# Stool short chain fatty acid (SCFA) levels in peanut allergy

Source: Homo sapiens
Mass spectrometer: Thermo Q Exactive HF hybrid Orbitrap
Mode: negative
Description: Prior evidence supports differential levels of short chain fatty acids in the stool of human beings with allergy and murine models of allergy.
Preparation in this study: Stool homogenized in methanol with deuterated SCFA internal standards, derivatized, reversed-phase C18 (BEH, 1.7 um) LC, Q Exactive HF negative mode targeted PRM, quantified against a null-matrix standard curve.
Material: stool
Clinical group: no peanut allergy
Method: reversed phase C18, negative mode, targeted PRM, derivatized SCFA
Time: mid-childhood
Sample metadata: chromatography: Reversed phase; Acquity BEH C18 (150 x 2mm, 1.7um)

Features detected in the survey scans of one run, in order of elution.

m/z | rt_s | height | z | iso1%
159.102 | 241 | 8.5e3 | - | -
213.104 | 241 | 3.0e4 | - | -
194.057 | 241 | 2.8e4 | - | -
222.088 | 241 | 1.4e4 | - | -
300.919 | 243 | 9.4e3 | - | -
253.827 | 243 | 8.8e3 | - | -
219.845 | 243 | 2.8e4 | - | -
221.842 | 243 | 1.5e4 | - | -
280.825 | 243 | 1.5e4 | - | -
258.819 | 243 | 9.8e3 | - | -
238.870 | 243 | 7.7e3 | - | -
334.881 | 244 | 2.3e4 | - | -
190.975 | 244 | 1.3e4 | - | -
194.905 | 244 | 2.5e4 | - | -
294.831 | 244 | 2.2e4 | - | -
174.929 | 244 | 2.2e4 | - | -
252.884 | 244 | 1.5e4 | - | -
389.801 | 244 | 1.2e4 | - | -
288.859 | 244 | 1.2e4 | - | -
211.914 | 244 | 1.1e4 | - | -
388.842 | 244 | 8.9e3 | - | -
159.859 | 244 | 3.2e4 | - | -
358.842 | 244 | 2.6e4 | - | -
406.847 | 244 | 1.3e4 | - | -
348.859 | 245 | 2.8e4 | - | -
323.873 | 245 | 1.4e4 | - | -
189.851 | 245 | 1.1e4 | - | -
262.859 | 245 | 1.0e4 | - | -
190.947 | 245 | 2.5e4 | - | -
340.860 | 245 | 2.1e4 | - | -
161.913 | 245 | 1.5e4 | - | -
220.950 | 245 | 1.3e4 | - | -
266.948 | 245 | 1.2e4 | - | -
200.890 | 245 | 1.1e4 | - | -
156.865 | 245 | 8.8e3 | - | -
175.924 | 245 | 2.6e4 | - | -
166.894 | 245 | 2.3e4 | - | -
388.801 | 245 | 2.2e4 | - | -
172.957 | 245 | 2.0e4 | - | -
325.844 | 245 | 1.5e4 | - | -
244.900 | 245 | 1.1e4 | - | -
255.862 | 245 | 8.5e3 | - | -
204.937 | 246 | 1.7e4 | - | -
154.868 | 246 | 1.4e4 | - | -
187.894 | 246 | 1.2e4 | - | -
297.846 | 246 | 1.1e4 | - | -
229.874 | 246 | 2.7e4 | - | -
332.847 | 246 | 2.2e4 | - | -
320.865 | 246 | 1.9e4 | - | -
171.946 | 246 | 1.8e4 | - | -
258.857 | 246 | 1.8e4 | - | -
208.825 | 246 | 1.7e4 | - | -
186.892 | 246 | 1.5e4 | - | -
381.787 | 246 | 1.5e4 | - | -
348.813 | 246 | 9.0e3 | - | -
247.886 | 246 | 8.8e3 | - | -
283.954 | 246 | 7.9e3 | - | -
244.891 | 246 | 6.4e3 | - | -
176.884 | 246 | 3.0e4 | - | -
217.854 | 246 | 3.0e4 | - | -
198.885 | 246 | 2.8e4 | - | -
208.837 | 246 | 2.3e4 | - | -
342.855 | 246 | 2.2e4 | - | -
155.931 | 246 | 1.5e4 | - | -
314.874 | 246 | 1.5e4 | - | -
198.894 | 246 | 1.4e4 | - | -
379.840 | 246 | 1.4e4 | - | -
183.913 | 246 | 1.1e4 | - | -
359.853 | 246 | 9.8e3 | - | -
154.895 | 246 | 8.8e3 | - | -
322.887 | 247 | 2.8e4 | - | -
224.921 | 247 | 2.8e4 | - | -
330.900 | 247 | 2.6e4 | - | -
220.849 | 247 | 2.5e4 | - | -
223.902 | 247 | 2.3e4 | - | -
173.944 | 247 | 2.2e4 | - | -
193.926 | 247 | 2.2e4 | - | -
397.826 | 247 | 1.7e4 | - | -
211.918 | 247 | 1.7e4 | - | -
257.847 | 247 | 1.4e4 | - | -
268.869 | 247 | 1.4e4 | - | -
175.930 | 247 | 1.3e4 | - | -
308.890 | 247 | 1.2e4 | - | -
172.871 | 247 | 1.0e4 | - | -
344.822 | 247 | 9.5e3 | - | -
242.887 | 247 | 9.3e3 | - | -
255.918 | 247 | 7.0e3 | - | -
235.863 | 247 | 3.0e4 | - | -
325.901 | 247 | 2.1e4 | - | -
150.934 | 247 | 1.9e4 | - | -
307.105 | 247 | 1.6e4 | - | -
195.927 | 247 | 1.5e4 | - | -
301.805 | 247 | 1.1e4 | - | -
161.902 | 247 | 2.7e4 | - | -
171.830 | 247 | 2.1e4 | - | -
299.828 | 247 | 2.0e4 | - | -
207.878 | 247 | 2.0e4 | - | -
291.884 | 247 | 1.6e4 | - | -
318.875 | 247 | 1.4e4 | - | -
236.887 | 247 | 1.4e4 | - | -
263.850 | 247 | 1.3e4 | - | -
353.856 | 247 | 1.3e4 | - | -
229.988 | 247 | 1.2e4 | - | -
266.873 | 247 | 1.1e4 | - | -
236.857 | 247 | 9.7e3 | - | -
209.929 | 247 | 9.5e3 | - | -
276.922 | 247 | 8.3e3 | - | -
248.919 | 247 | 8.3e3 | - | -
233.856 | 248 | 2.4e4 | - | -
184.897 | 248 | 2.1e4 | - | -
299.991 | 248 | 2.0e4 | - | -
337.889 | 248 | 1.4e4 | - | -
177.844 | 248 | 3.1e4 | - | -
379.821 | 248 | 2.1e4 | - | -
200.880 | 248 | 1.7e4 | - | -
263.856 | 248 | 1.5e4 | - | -
286.841 | 248 | 1.4e4 | - | -
366.870 | 248 | 1.3e4 | - | -
333.930 | 248 | 1.0e4 | - | -
229.901 | 248 | 9.3e3 | - | -
254.880 | 248 | 8.2e3 | - | -
377.844 | 248 | 3.1e4 | - | -
184.895 | 248 | 3.0e4 | - | -
396.892 | 248 | 1.8e4 | - | -
306.859 | 248 | 1.2e4 | - | -
323.901 | 248 | 1.0e4 | - | -
306.910 | 248 | 8.1e3 | - | -
209.919 | 249 | 2.3e4 | - | -
343.906 | 249 | 2.1e4 | - | -
201.906 | 249 | 2.1e4 | - | -
253.819 | 249 | 1.5e4 | - | -
218.866 | 249 | 9.8e3 | - | -
291.865 | 249 | 2.7e4 | - | -
266.855 | 249 | 2.0e4 | - | -
230.909 | 249 | 2.0e4 | - | -
213.887 | 249 | 1.8e4 | - | -
264.910 | 249 | 1.5e4 | - | -
291.008 | 249 | 9.5e3 | - | -
354.858 | 249 | 7.4e3 | - | -
262.855 | 249 | 7.4e3 | - | -
179.892 | 249 | 7.3e3 | - | -
367.815 | 249 | 1.0e4 | - | -
307.917 | 249 | 9.6e3 | - | -
254.917 | 249 | 9.5e3 | - | -
301.824 | 249 | 9.4e3 | - | -
355.894 | 249 | 8.5e3 | - | -
310.888 | 249 | 8.0e3 | - | -
321.904 | 249 | 2.0e4 | - | -
154.895 | 249 | 8.7e3 | - | -
223.902 | 250 | 3.3e4 | - | -
319.810 | 250 | 1.8e4 | - | -
320.891 | 250 | 1.6e4 | - | -
186.914 | 250 | 1.3e4 | - | -
181.931 | 250 | 1.1e4 | - | -
231.863 | 250 | 1.1e4 | - | -
327.844 | 250 | 9.8e3 | - | -
341.906 | 250 | 9.7e3 | - | -
418.846 | 250 | 9.4e3 | - | -
354.836 | 250 | 7.2e3 | - | -
235.860 | 250 | 3.4e4 | - | -
378.779 | 250 | 2.9e4 | - | -
223.848 | 250 | 2.3e4 | - | -
353.857 | 250 | 1.4e4 | - | -
194.933 | 250 | 1.4e4 | - | -
214.859 | 250 | 1.3e4 | - | -
308.875 | 250 | 9.1e3 | - | -
169.907 | 250 | 9.1e3 | - | -
181.838 | 250 | 9.1e3 | - | -
162.933 | 250 | 8.6e3 | - | -
369.906 | 250 | 8.0e3 | - | -
192.880 | 250 | 7.4e3 | - | -
198.902 | 250 | 6.4e3 | - | -
357.858 | 250 | 2.1e4 | - | -
265.887 | 250 | 1.7e4 | - | -
269.845 | 250 | 1.3e4 | - | -
316.849 | 250 | 1.2e4 | - | -
225.846 | 250 | 1.1e4 | - | -
327.860 | 250 | 7.7e3 | - | -
209.929 | 250 | 7.5e3 | - | -
179.841 | 250 | 2.7e4 | - | -
255.858 | 250 | 1.7e4 | - | -
195.907 | 250 | 1.6e4 | - | -
267.887 | 250 | 1.2e4 | - | -
176.951 | 250 | 1.1e4 | - | -
157.930 | 250 | 9.8e3 | - | -
390.875 | 250 | 9.1e3 | - | -
197.940 | 250 | 7.2e3 | - | -
317.945 | 251 | 1.6e4 | - | -
392.847 | 251 | 1.5e4 | - | -
234.929 | 251 | 1.4e4 | - | -
291.875 | 251 | 1.2e4 | - | -
211.908 | 251 | 1.0e4 | - | -
176.859 | 251 | 9.8e3 | - | -
272.925 | 251 | 8.7e3 | - | -
492.806 | 251 | 8.2e3 | - | -
308.998 | 251 | 6.6e3 | - | -
207.984 | 251 | 2.1e4 | - | -
236.878 | 251 | 2.1e4 | - | -
195.924 | 251 | 1.9e4 | - | -
150.916 | 251 | 9.2e3 | - | -
